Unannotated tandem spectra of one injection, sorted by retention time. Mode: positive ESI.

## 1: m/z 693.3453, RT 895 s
69.071 (3)
95.086 (3)
109.100 (4)
111.116 (9)
181.047 (2)
207.064 (7)
208.071 (3)
208.849 (2)
231.066 (2)
245.090 (2)
247.096 (6)
273.114 (12)
287.118 (2)
289.140 (21)
290.140 (2)
311.167 (15)
312.166 (4)
313.179 (4)
319.193 (3)
329.177 (100)
330.180 (19)
331.185 (4)
347.182 (24)
347.312 (2)
348.204 (3)

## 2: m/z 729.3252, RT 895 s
85.069 (5)
109.102 (6)
127.112 (13)
207.067 (16)
208.071 (7)
221.079 (6)
221.113 (4)
245.072 (4)
269.119 (7)
273.177 (5)
287.126 (23)
288.125 (4)
289.127 (4)
305.137 (29)
306.156 (7)
319.198 (6)
320.199 (4)
329.172 (49)
330.190 (17)
347.185 (100)
348.187 (19)
669.354 (9)
695.400 (4)

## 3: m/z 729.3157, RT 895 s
85.064 (5)
95.086 (8)
109.100 (7)
127.110 (11)
207.067 (19)
208.064 (5)
221.077 (5)
221.124 (5)
245.076 (5)
247.118 (6)
249.129 (7)
269.116 (6)
270.119 (5)
273.121 (5)
287.125 (24)
305.135 (40)
306.141 (8)
311.198 (5)
319.190 (21)
319.233 (10)
329.172 (60)
330.180 (7)
331.179 (8)
347.184 (100)
348.185 (41)
669.317 (13)
670.317 (9)
695.401 (5)

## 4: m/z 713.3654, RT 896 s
99.082 (9)
109.102 (9)
127.111 (17)
207.065 (52)
221.085 (16)
249.113 (9)
255.089 (7)
311.174 (9)
312.164 (6)
313.181 (20)
319.194 (8)
320.198 (7)
327.164 (6)
327.206 (6)
329.173 (100)
330.178 (26)
331.195 (48)
332.200 (9)
347.186 (88)
348.189 (16)
447.806 (7)
535.236 (12)
553.237 (9)
659.361 (10)
677.377 (18)
678.387 (10)
695.416 (11)
696.362 (8)

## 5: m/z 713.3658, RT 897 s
109.101 (7)
127.111 (25)
189.056 (12)
207.065 (59)
208.067 (8)
221.080 (8)
249.113 (7)
273.111 (7)
289.143 (6)
311.165 (8)
313.181 (18)
314.184 (6)
319.199 (9)
329.173 (100)
330.174 (29)
331.190 (31)
332.200 (8)
347.184 (87)
348.188 (19)
535.221 (8)
536.244 (5)
553.251 (12)
554.261 (6)
659.365 (9)
677.385 (18)
678.361 (8)
695.366 (18)
696.384 (9)

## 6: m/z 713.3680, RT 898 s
109.102 (5)
123.113 (5)
127.112 (13)
189.052 (7)
207.067 (60)
208.073 (5)
221.078 (8)
247.098 (5)
249.112 (5)
273.111 (8)
311.164 (7)
313.177 (28)
314.179 (6)
319.190 (7)
329.173 (100)
330.178 (26)
331.193 (36)
332.195 (10)
347.185 (73)
348.185 (13)
349.194 (7)
535.231 (9)
553.245 (8)
659.364 (8)
677.373 (18)
678.365 (7)
695.380 (12)
696.387 (6)

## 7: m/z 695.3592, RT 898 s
109.102 (16)
123.111 (8)
127.109 (12)
207.062 (58)
221.075 (15)
245.076 (7)
273.133 (7)
275.127 (8)
289.161 (7)
291.126 (7)
311.168 (11)
312.163 (6)
313.179 (100)
314.182 (22)
315.184 (7)
319.186 (11)
327.152 (10)
329.171 (95)
330.175 (25)
331.190 (61)
332.200 (23)
347.184 (44)
348.184 (16)
348.239 (6)
659.374 (9)
660.364 (7)
677.371 (15)
678.366 (7)

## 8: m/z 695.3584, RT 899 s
109.099 (15)
127.114 (6)
207.067 (41)
208.067 (10)
209.082 (4)
221.080 (10)
249.111 (10)
273.109 (8)
275.132 (4)
311.166 (10)
313.179 (100)
314.181 (19)
319.186 (13)
327.157 (7)
329.173 (78)
330.173 (22)
331.191 (33)
332.191 (9)
333.187 (4)
347.187 (64)
348.188 (11)
349.192 (7)
349.254 (4)
458.399 (5)
659.358 (6)
659.454 (6)
677.386 (14)
679.366 (4)

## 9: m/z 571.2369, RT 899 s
99.082 (5)
109.100 (5)
127.111 (13)
189.055 (54)
190.058 (4)
207.064 (100)
208.075 (5)
221.080 (11)
236.110 (5)
247.102 (6)
273.107 (9)
285.176 (6)
311.156 (25)
329.171 (39)
330.165 (11)
347.191 (14)
348.187 (7)
535.218 (6)
553.236 (11)
554.237 (6)

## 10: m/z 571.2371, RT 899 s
99.080 (6)
109.104 (10)
127.114 (7)
161.069 (6)
189.053 (89)
190.055 (11)
191.074 (6)
207.066 (100)
208.068 (8)
219.084 (5)
221.083 (10)
222.074 (5)
247.078 (5)
249.182 (5)
288.119 (5)
311.155 (18)
329.178 (49)
330.181 (9)
330.237 (7)
347.180 (18)
348.197 (6)
535.227 (11)
553.234 (8)

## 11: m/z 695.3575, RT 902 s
95.089 (6)
109.098 (17)
123.116 (6)
127.113 (7)
189.054 (6)
207.062 (48)
221.086 (8)
249.114 (10)
255.105 (6)
271.143 (7)
287.193 (7)
311.154 (14)
312.173 (11)
313.179 (100)
314.182 (25)
319.189 (11)
327.165 (7)
329.173 (99)
330.183 (20)
331.188 (40)
332.194 (7)
347.188 (67)
348.179 (17)
601.395 (6)
659.327 (8)
660.344 (9)
677.343 (15)
678.359 (8)

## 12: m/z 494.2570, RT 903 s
69.032 (5)
109.101 (12)
173.128 (6)
201.088 (11)
202.097 (6)
215.108 (8)
219.106 (5)
225.123 (13)
230.131 (6)
239.143 (27)
240.147 (6)
241.155 (6)
243.140 (9)
245.143 (5)
249.110 (5)
255.142 (6)
257.149 (6)
267.143 (8)
269.132 (8)
279.174 (11)
281.191 (100)
282.191 (30)
297.186 (9)
297.244 (7)
323.203 (21)
324.199 (9)
339.196 (9)
341.208 (10)

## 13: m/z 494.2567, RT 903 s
95.087 (6)
97.075 (7)
109.101 (10)
143.078 (6)
159.085 (9)
173.093 (6)
200.109 (7)
201.096 (11)
213.095 (6)
215.105 (7)
225.131 (13)
239.145 (23)
255.154 (7)
257.145 (14)
263.181 (12)
265.150 (8)
267.134 (25)
269.152 (7)
279.176 (6)
281.191 (100)
282.193 (37)
297.184 (22)
298.191 (19)
312.195 (7)
315.183 (8)
323.199 (24)
324.205 (13)
341.206 (20)

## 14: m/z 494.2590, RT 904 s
97.061 (7)
109.099 (15)
175.104 (7)
187.110 (6)
197.092 (5)
197.148 (7)
201.087 (17)
207.204 (7)
213.079 (6)
215.106 (8)
215.138 (13)
219.106 (7)
225.130 (7)
227.137 (7)
233.108 (6)
239.143 (36)
240.142 (8)
241.126 (8)
243.131 (7)
267.143 (14)
268.143 (8)
275.129 (8)
281.190 (100)
282.195 (21)
297.183 (10)
298.189 (7)
323.201 (31)
341.206 (11)

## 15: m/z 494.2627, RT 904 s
109.100 (9)
149.099 (6)
159.072 (5)
173.093 (5)
181.098 (5)
197.114 (5)
199.123 (7)
201.093 (15)
213.113 (7)
225.130 (31)
227.139 (9)
229.145 (9)
230.123 (7)
233.126 (6)
239.143 (35)
241.163 (5)
267.139 (18)
268.134 (6)
269.150 (5)
269.189 (7)
279.176 (5)
281.188 (100)
282.200 (17)
297.184 (17)
323.199 (47)
324.203 (12)
341.224 (6)
473.301 (7)

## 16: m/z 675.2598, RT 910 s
303.158 (20)
329.176 (15)
329.248 (24)
357.292 (15)
491.138 (100)
492.134 (47)
493.142 (16)
498.214 (15)
613.314 (15)
615.260 (21)
615.332 (18)

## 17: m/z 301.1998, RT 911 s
69.070 (17)
109.105 (15)
119.087 (8)
145.062 (13)
147.081 (65)
159.081 (46)
160.083 (9)
161.095 (18)
171.086 (11)
173.096 (26)
175.073 (8)
175.106 (13)
177.092 (100)
185.100 (9)
187.112 (17)
189.089 (13)
191.104 (24)
199.110 (16)
201.121 (14)
203.102 (10)
205.120 (8)
213.128 (8)
215.148 (24)
216.150 (10)
217.122 (16)
227.139 (11)
227.175 (9)
283.198 (19)

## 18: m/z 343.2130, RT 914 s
95.083 (5)
109.105 (5)
121.063 (3)
161.094 (9)
173.104 (4)
175.109 (32)
176.117 (3)
185.103 (17)
186.113 (5)
187.116 (5)
199.111 (5)
201.136 (6)
202.142 (4)
213.128 (11)
214.123 (3)
215.141 (7)
226.124 (4)
227.147 (19)
228.151 (5)
241.159 (10)
251.221 (3)
283.204 (100)
284.208 (24)

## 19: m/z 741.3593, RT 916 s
109.100 (9)
123.113 (6)
127.111 (34)
207.059 (16)
207.101 (14)
221.074 (6)
239.141 (13)
257.151 (58)
258.159 (9)
269.122 (7)
287.131 (39)
287.266 (8)
299.210 (15)
300.201 (8)
301.182 (9)
305.138 (33)
306.147 (11)
317.182 (26)
318.181 (10)
319.193 (8)
327.157 (7)
329.174 (42)
345.156 (8)
347.186 (100)
348.187 (36)
348.246 (12)
359.213 (12)
363.197 (8)

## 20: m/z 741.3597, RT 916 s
85.067 (8)
109.099 (6)
127.111 (26)
128.113 (6)
207.066 (11)
239.143 (8)
249.110 (5)
257.153 (51)
258.162 (8)
275.160 (9)
287.122 (26)
299.195 (11)
305.138 (24)
305.179 (13)
317.174 (31)
318.172 (6)
319.188 (13)
327.161 (7)
329.174 (47)
330.175 (13)
345.167 (12)
345.210 (7)
347.185 (100)
348.188 (30)
359.218 (12)
585.321 (6)
586.311 (6)
621.326 (9)

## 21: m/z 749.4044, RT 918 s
111.119 (5)
123.116 (13)
125.140 (4)
191.070 (76)
192.068 (7)
203.073 (9)
205.087 (26)
217.082 (7)
219.101 (16)
231.100 (8)
245.112 (7)
259.132 (24)
260.135 (5)
297.185 (8)
315.194 (100)
315.323 (5)
316.193 (25)
347.151 (4)
745.450 (4)

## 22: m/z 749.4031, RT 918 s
69.066 (3)
111.113 (3)
123.115 (11)
191.070 (72)
192.076 (5)
203.065 (10)
205.084 (22)
217.135 (3)
219.102 (8)
220.102 (3)
231.099 (5)
233.125 (3)
245.114 (5)
259.133 (14)
260.131 (3)
297.189 (11)
298.196 (4)
315.194 (100)
316.199 (28)
317.218 (3)
337.278 (3)

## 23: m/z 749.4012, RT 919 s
109.101 (4)
123.119 (8)
147.080 (2)
165.055 (2)
177.048 (3)
191.071 (83)
192.072 (9)
203.068 (8)
205.086 (27)
217.079 (4)
219.103 (9)
231.106 (6)
233.112 (4)
245.115 (6)
259.132 (18)
260.133 (2)
271.211 (3)
273.166 (2)
297.188 (14)
298.194 (3)
315.196 (100)
315.342 (3)
316.196 (29)
317.202 (4)
593.369 (2)
691.545 (2)

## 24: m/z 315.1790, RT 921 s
69.068 (34)
91.054 (12)
119.086 (7)
131.084 (7)
133.063 (10)
145.065 (8)
147.080 (40)
151.036 (7)
155.112 (7)
159.078 (36)
161.100 (18)
173.060 (20)
175.109 (10)
177.059 (6)
187.071 (7)
187.110 (15)
189.057 (16)
191.070 (100)
192.074 (9)
201.130 (7)
203.074 (44)
204.072 (7)
205.088 (27)
213.092 (7)
217.082 (24)
219.105 (21)
229.121 (6)
231.102 (44)

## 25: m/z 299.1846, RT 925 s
184.085 (5)
197.096 (16)
198.136 (6)
210.107 (5)
213.153 (4)
225.127 (41)
226.135 (5)
239.142 (100)
240.142 (14)
253.158 (5)
255.181 (4)
281.186 (11)
282.189 (5)

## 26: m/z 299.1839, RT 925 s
173.090 (5)
183.075 (8)
184.092 (4)
196.083 (6)
197.096 (22)
198.094 (4)
201.125 (5)
210.107 (3)
223.113 (5)
223.165 (5)
225.128 (45)
226.136 (10)
226.207 (4)
227.104 (4)
227.143 (4)
238.135 (4)
239.145 (100)
240.145 (20)
241.159 (5)
253.159 (5)
281.191 (21)
282.191 (4)
283.206 (5)

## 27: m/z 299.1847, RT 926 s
141.071 (3)
155.084 (3)
159.081 (4)
167.038 (3)
183.078 (3)
183.117 (3)
184.089 (4)
185.094 (3)
195.091 (3)
197.098 (18)
207.121 (2)
209.080 (3)
211.112 (4)
217.127 (2)
223.110 (3)
225.127 (59)
226.128 (11)
239.143 (100)
240.144 (16)
241.155 (3)
255.171 (5)
281.190 (23)
282.185 (6)

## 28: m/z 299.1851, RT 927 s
173.095 (3)
184.106 (3)
197.095 (18)
198.100 (2)
199.103 (2)
211.109 (4)
225.128 (44)
226.129 (11)
239.142 (100)
240.144 (22)
241.150 (4)
253.152 (2)
257.154 (2)
281.189 (18)
282.189 (3)
282.281 (2)
283.213 (2)

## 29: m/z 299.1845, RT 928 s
69.068 (4)
184.085 (2)
196.092 (3)
197.097 (8)
198.096 (5)
211.107 (4)
223.156 (3)
225.128 (45)
226.129 (10)
227.140 (4)
231.133 (2)
238.142 (2)
239.143 (100)
240.147 (20)
241.162 (2)
253.147 (2)
281.187 (11)
282.187 (3)

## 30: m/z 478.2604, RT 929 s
173.092 (7)
197.091 (6)
219.109 (6)
225.126 (18)
225.190 (6)
226.134 (9)
239.140 (31)
245.112 (7)
281.189 (100)
282.190 (27)
283.191 (7)
286.153 (7)
299.198 (9)
299.248 (6)
341.200 (13)

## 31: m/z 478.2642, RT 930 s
69.070 (5)
109.105 (5)
161.100 (7)
173.097 (7)
185.094 (10)
199.113 (7)
211.127 (7)
213.131 (13)
219.091 (9)
225.128 (24)
226.133 (10)
229.153 (7)
239.142 (33)
240.145 (6)
245.116 (6)
271.200 (6)
281.192 (100)
282.191 (29)
285.163 (5)
295.086 (7)
341.209 (9)

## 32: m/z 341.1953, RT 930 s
109.099 (11)
119.080 (5)
159.079 (6)
171.079 (8)
173.101 (6)
197.093 (9)
211.108 (5)
213.128 (5)
225.125 (43)
226.137 (21)
237.161 (5)
238.158 (6)
239.141 (100)
240.144 (27)
243.098 (5)
255.171 (5)
281.191 (58)
282.192 (13)
299.192 (8)

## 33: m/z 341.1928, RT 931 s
69.070 (5)
81.072 (6)
95.091 (7)
109.100 (11)
141.091 (5)
159.079 (8)
185.099 (7)
197.094 (15)
211.111 (9)
213.129 (11)
225.128 (48)
226.131 (6)
239.143 (100)
240.146 (20)
240.226 (8)
243.102 (7)
243.138 (4)
245.119 (7)
253.158 (9)
253.206 (5)
281.189 (60)
281.289 (6)
282.195 (7)
283.203 (8)
285.162 (9)
286.140 (6)
299.162 (5)
299.208 (5)

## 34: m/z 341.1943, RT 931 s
69.071 (7)
83.081 (6)
95.086 (9)
109.100 (16)
147.120 (6)
159.097 (6)
171.081 (5)
173.099 (11)
196.087 (6)
197.099 (8)
213.129 (6)
219.104 (11)
225.125 (66)
239.142 (100)
240.150 (19)
243.104 (6)
245.110 (6)
246.117 (6)
253.149 (7)
257.115 (7)
259.069 (7)
271.129 (9)
281.189 (53)
282.190 (9)
283.225 (6)
285.152 (9)
286.152 (10)
299.165 (6)

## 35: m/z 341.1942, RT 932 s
81.071 (8)
95.088 (5)
109.100 (15)
110.105 (7)
161.088 (6)
169.072 (8)
171.078 (15)
173.095 (6)
185.095 (7)
197.093 (13)
211.107 (9)
212.122 (5)
213.126 (8)
219.101 (11)
225.128 (59)
226.127 (19)
227.144 (5)
232.111 (6)
238.133 (6)
239.143 (100)
240.152 (14)
245.115 (5)
253.168 (6)
257.111 (5)
281.191 (49)
282.190 (12)
285.151 (8)
299.158 (8)

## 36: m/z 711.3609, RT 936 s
109.101 (12)
127.111 (11)
207.063 (35)
221.085 (7)
241.138 (6)
245.081 (6)
247.101 (6)
249.118 (6)
255.105 (7)
259.182 (6)
273.111 (16)
285.196 (8)
287.118 (11)
291.145 (16)
311.166 (16)
319.193 (11)
327.154 (8)
329.176 (100)
330.174 (19)
331.185 (8)
347.187 (68)
348.193 (20)
619.253 (7)
658.354 (6)
675.347 (9)
693.370 (16)
694.357 (7)
694.426 (6)

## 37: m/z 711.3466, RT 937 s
99.082 (6)
109.101 (17)
127.113 (12)
205.049 (5)
207.065 (31)
221.081 (6)
237.075 (6)
247.086 (7)
255.103 (10)
273.121 (14)
274.116 (5)
285.261 (6)
289.140 (6)
291.120 (22)
311.161 (18)
312.167 (5)
319.215 (7)
327.152 (9)
329.176 (100)
330.177 (26)
331.198 (13)
347.182 (56)
348.188 (9)
348.213 (10)
538.292 (6)
693.363 (8)
693.596 (6)
694.363 (6)

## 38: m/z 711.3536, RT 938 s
99.078 (6)
127.109 (12)
207.066 (34)
229.092 (6)
249.115 (11)
255.109 (7)
273.114 (19)
275.127 (8)
287.123 (7)
289.135 (6)
291.115 (17)
305.136 (14)
311.168 (18)
312.160 (6)
312.209 (6)
319.185 (8)
329.175 (100)
329.271 (7)
330.181 (22)
331.180 (8)
331.211 (7)
347.190 (36)
347.252 (13)
348.188 (14)
620.301 (7)
675.345 (14)
693.355 (10)
694.399 (8)

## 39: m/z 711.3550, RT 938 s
109.100 (11)
123.110 (5)
127.113 (10)
205.080 (5)
207.069 (28)
208.079 (8)
219.068 (11)
221.076 (18)
241.138 (5)
247.096 (8)
249.121 (7)
255.101 (12)
257.124 (7)
261.111 (5)
273.115 (22)
291.129 (14)
311.163 (28)
312.154 (5)
313.169 (5)
319.183 (8)
329.175 (100)
330.177 (14)
347.183 (28)
348.192 (18)
644.364 (5)
675.371 (5)
693.361 (7)
694.360 (7)

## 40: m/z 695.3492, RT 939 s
134.078 (5)
189.050 (5)
207.060 (13)
208.064 (5)
221.075 (5)
243.094 (5)
254.126 (6)
257.199 (6)
311.168 (100)
312.162 (12)
312.196 (7)
313.176 (13)
315.248 (5)
329.168 (19)
330.173 (10)
331.190 (8)
345.175 (5)
517.224 (5)
624.447 (5)
641.334 (6)
643.385 (6)

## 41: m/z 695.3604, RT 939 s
109.102 (6)
127.113 (6)
189.056 (5)
207.064 (18)
275.122 (6)
283.163 (7)
311.163 (100)
312.165 (17)
313.178 (5)
329.178 (26)
330.178 (13)
331.198 (9)
331.252 (9)
332.185 (4)
347.187 (6)
349.192 (5)
468.742 (5)
623.370 (4)
624.334 (4)
641.349 (6)
642.327 (7)
676.619 (4)

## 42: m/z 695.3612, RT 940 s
137.131 (4)
189.046 (4)
205.060 (4)
207.067 (16)
208.083 (5)
221.081 (7)
237.069 (4)
247.093 (4)
275.128 (6)
283.156 (4)
311.162 (100)
312.170 (21)
313.175 (7)
327.184 (4)
329.176 (29)
330.179 (5)
331.194 (11)
347.190 (4)
348.195 (4)
517.221 (6)
519.258 (4)
587.306 (4)
641.356 (4)
642.330 (6)

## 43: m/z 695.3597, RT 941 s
127.112 (9)
203.158 (6)
207.066 (23)
221.068 (6)
257.105 (5)
257.171 (3)
283.168 (8)
289.139 (5)
297.184 (3)
305.147 (3)
311.163 (100)
311.286 (4)
312.164 (32)
313.173 (4)
327.163 (3)
329.173 (20)
330.177 (7)
331.185 (10)
332.184 (7)
345.167 (6)
347.202 (4)
393.282 (4)
517.201 (5)
517.253 (4)
623.376 (4)
641.354 (7)
641.432 (4)
659.326 (5)

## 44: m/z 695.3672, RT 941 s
81.066 (5)
127.116 (11)
189.044 (4)
203.061 (5)
207.069 (26)
208.135 (5)
221.077 (5)
270.112 (5)
273.113 (5)
287.272 (5)
311.161 (100)
312.174 (23)
313.180 (12)
329.174 (17)
330.173 (12)
331.189 (14)
332.190 (6)
347.181 (5)
517.449 (5)
536.243 (5)
641.335 (7)
642.352 (7)
661.378 (5)

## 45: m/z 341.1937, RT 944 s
69.071 (4)
109.119 (4)
149.132 (4)
184.087 (5)
197.094 (9)
225.126 (43)
226.130 (9)
228.095 (4)
239.143 (100)
240.146 (19)
265.166 (6)
281.186 (32)
282.192 (6)

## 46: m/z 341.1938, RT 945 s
176.866 (3)
197.094 (9)
197.139 (4)
225.129 (53)
226.130 (11)
227.127 (3)
238.147 (5)
239.145 (100)
239.265 (4)
240.146 (22)
241.164 (3)
265.167 (3)
281.192 (27)
282.194 (5)

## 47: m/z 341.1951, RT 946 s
184.085 (5)
197.094 (8)
211.118 (2)
225.128 (39)
226.131 (6)
239.143 (100)
240.143 (26)
240.184 (5)
253.156 (2)
281.188 (27)
282.192 (3)

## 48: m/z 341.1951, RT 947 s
171.175 (2)
184.084 (2)
196.105 (2)
197.099 (7)
225.126 (53)
226.130 (9)
239.142 (100)
240.145 (17)
253.159 (3)
281.189 (23)
282.194 (3)

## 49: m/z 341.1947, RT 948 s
69.070 (2)
197.097 (7)
199.148 (2)
225.126 (46)
226.129 (7)
239.143 (100)
240.146 (14)
241.144 (3)
253.149 (3)
281.186 (19)
282.189 (6)

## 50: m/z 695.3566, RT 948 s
127.112 (8)
189.052 (14)
205.045 (11)
207.063 (41)
208.073 (13)
214.152 (9)
219.063 (10)
221.082 (13)
245.115 (8)
247.126 (14)
249.111 (10)
255.100 (9)
255.181 (12)
259.135 (28)
273.116 (9)
273.203 (10)
285.192 (15)
311.161 (35)
313.186 (58)
315.186 (9)
317.253 (9)
329.176 (58)
330.183 (24)
331.194 (100)
332.188 (27)
347.189 (45)
594.887 (8)
677.341 (10)

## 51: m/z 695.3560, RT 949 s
109.102 (18)
127.125 (6)
189.061 (9)
207.065 (45)
208.067 (10)
221.078 (7)
237.073 (6)
243.102 (8)
243.136 (12)
245.115 (9)
247.095 (9)
249.107 (10)
259.137 (21)
260.136 (12)
261.146 (7)
273.108 (21)
289.144 (7)
295.166 (7)
311.169 (11)
312.167 (7)
313.179 (59)
314.181 (12)
329.176 (54)
330.175 (8)
331.192 (100)
332.190 (22)
347.183 (38)
677.390 (7)

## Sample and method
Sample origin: Eremophila microtheca
Acquired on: micrOTOF-Q II
Setting: eremean
Material: leaf extract
Phylogenetic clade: h14
Project: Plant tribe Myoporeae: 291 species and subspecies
